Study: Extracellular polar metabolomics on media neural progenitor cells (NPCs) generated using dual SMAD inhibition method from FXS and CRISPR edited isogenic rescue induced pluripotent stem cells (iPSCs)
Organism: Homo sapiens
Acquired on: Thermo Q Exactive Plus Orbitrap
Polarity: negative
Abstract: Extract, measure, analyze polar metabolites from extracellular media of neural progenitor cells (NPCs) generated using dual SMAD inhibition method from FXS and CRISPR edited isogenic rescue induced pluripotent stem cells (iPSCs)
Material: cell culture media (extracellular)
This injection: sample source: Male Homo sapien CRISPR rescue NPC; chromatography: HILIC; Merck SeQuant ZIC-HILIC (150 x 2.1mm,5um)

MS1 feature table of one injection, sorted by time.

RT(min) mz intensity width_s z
3.42 220.084 7.7e4 3 -
3.42 201.124 7.2e4 14 -
3.42 167.045 6.8e4 10 -
3.42 186.113 6.4e4 7 -
3.42 112.003 6.4e4 6 -
3.44 206.046 7.2e4 59 -
3.44 90.026 6.7e4 17 -
3.47 183.066 3.2e5 42 -
3.47 121.028 2.2e5 43 -
3.47 80.010 5.8e4 19 -
3.49 157.991 1.8e5 17 -
3.49 84.019 1.0e5 12 -
3.49 117.054 8.4e4 34 -
3.49 99.044 7.4e4 26 -
3.52 94.976 8.3e4 23 -
3.52 174.961 7.7e4 30 -
3.52 114.001 7.1e4 13 -
3.52 154.983 7.1e4 14 -
3.52 171.077 5.4e4 6 -
3.54 139.974 9.1e4 11 -
3.54 114.934 5.6e4 11 -
3.56 208.065 1.2e5 22 -
3.56 144.019 9.8e4 17 -
3.56 201.089 8.9e4 19 -
3.56 216.052 7.5e4 16 -
3.56 215.057 7.2e4 14 -
3.56 220.101 7.1e4 6 -
3.56 124.014 6.8e4 9 -
3.56 186.041 6.5e4 14 -
3.56 124.059 6.4e4 9 -
3.56 135.038 6.0e4 6 -
3.56 215.068 5.6e4 9 -
3.59 87.044 5.0e5 30 -
3.59 265.050 1.4e5 33 -
3.59 168.041 6.4e4 7 -
3.59 151.070 6.0e4 7 -
3.61 203.001 5.0e5 11 -
3.61 92.032 7.5e4 19 -
3.61 165.018 5.9e4 19 -
3.61 127.002 5.6e4 9 -
3.64 94.003 2.6e5 19 -
3.64 121.059 8.4e4 17 -
3.66 93.044 2.5e5 22 -
3.66 151.039 9.0e4 26 -
3.66 181.051 8.8e4 7 -
3.66 94.982 7.6e4 9 -
3.66 131.043 7.5e4 11 -
3.66 146.046 7.2e4 7 -
3.66 119.048 6.0e4 6 -
3.68 162.959 7.8e4 50 -
3.68 305.081 6.4e4 19 -
3.68 195.067 5.6e4 14 -
3.68 349.021 5.5e4 14 -
3.71 166.050 5.3e5 16 -
3.71 138.055 3.1e5 17 -
3.71 350.018 1.6e5 14 -
3.71 344.130 9.4e4 11 -
3.71 164.034 8.3e4 53 -
3.71 228.033 1.5e5 16 1
3.71 306.011 7.1e4 16 -
3.73 152.001 7.0e5 19 -
3.73 345.126 3.8e5 9 1
3.73 122.060 1.8e5 17 -
3.73 144.066 1.1e5 105 -
3.73 154.086 8.3e4 52 -
3.73 118.903 6.0e4 19 -
3.76 120.065 4.1e5 113 -
3.76 157.086 7.3e4 23 -
3.76 137.986 5.9e4 11 -
3.78 134.972 7.0e4 6 -
3.78 126.027 6.9e4 23 -
3.80 115.050 1.6e5 17 -
3.80 187.073 1.1e5 34 -
3.80 90.026 9.2e4 34 -
3.80 149.071 8.5e4 19 -
3.80 143.070 7.4e4 30 -
3.80 163.050 7.4e4 7 -
3.80 181.072 7.2e4 9 -
3.83 201.089 1.2e5 16 -
3.83 117.045 1.2e5 32 -
3.83 146.046 1.1e5 17 -
3.83 115.029 1.1e5 33 -
3.83 172.070 1.1e5 39 -
3.83 190.061 9.1e4 27 -
3.83 215.057 8.1e4 13 -
3.83 141.029 8.0e4 14 -
3.83 168.041 6.8e4 13 -
3.83 204.052 6.1e4 13 -
3.83 179.034 5.8e4 26 -
3.85 158.054 1.2e5 36 -
3.85 178.072 1.1e5 43 -
3.85 195.067 7.7e4 7 -
3.85 220.084 7.3e4 4 -
3.85 148.039 6.7e4 20 -
3.85 131.060 6.2e4 11 -
3.85 296.127 5.8e4 17 -
3.85 221.068 5.7e4 11 -
3.87 255.089 1.1e5 26 -
3.90 84.019 1.6e5 9 -
3.90 188.093 1.6e5 39 -
